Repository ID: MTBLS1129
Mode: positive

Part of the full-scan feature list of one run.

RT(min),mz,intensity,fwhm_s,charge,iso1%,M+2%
10.60,758.564,3.6e4,2,-,-,-
10.60,772.616,3.2e4,2,-,-,-
10.60,464.745,2.8e4,2,-,-,-
10.60,768.579,2.7e4,2,1,75,-
10.61,139.989,5.5e5,2,1,4,32
10.61,399.771,1.3e5,2,2,41,-
10.61,98.962,1.1e5,2,-,-,-
10.61,413.785,4.3e4,2,2,36,-
10.61,100.957,4.0e4,2,-,-,-
10.61,504.343,2.9e4,2,1,27,-
10.61,413.278,2.8e4,2,-,-,-
10.61,112.978,2.8e4,3,-,-,-
10.61,506.357,2.6e4,2,1,28,-
10.61,371.263,2.6e4,2,2,42,-
10.61,165.988,6.0e4,2,-,-,-
10.61,271.916,5.8e4,2,-,-,-
10.61,230.889,5.7e4,2,-,-,-
10.61,90.507,5.0e4,3,-,-,-
10.62,137.987,8.5e4,6,1,15,-
10.62,96.962,5.1e4,8,-,-,-
10.62,369.350,2.8e4,4,1,27,-
10.63,81.522,3.9e4,8,-,-,-
10.63,172.957,5.1e4,3,-,-,-
10.63,174.954,2.7e4,3,-,-,-
10.64,225.911,3.1e4,3,1,17,-
10.64,131.930,2.8e4,3,-,-,-
10.64,241.884,2.5e4,3,-,-,-
10.64,89.508,5.1e4,18,-,-,-
10.64,142.977,5.1e4,8,-,-,-
10.64,169.977,3.5e4,25,-,-,-
10.66,128.951,2.4e5,38,1,3,-
10.67,125.987,2.5e5,17,-,-,-
10.67,158.962,9.4e4,13,-,-,-
10.68,112.957,2.7e4,12,-,-,-
10.68,219.899,3.2e4,9,-,-,-
10.69,97.992,7.3e4,16,-,-,-
10.71,130.967,3.4e5,14,1,3,-
10.74,208.944,3.1e4,14,-,-,-
10.92,113.964,4.0e5,38,-,-,-
10.94,154.990,7.5e4,32,-,-,-
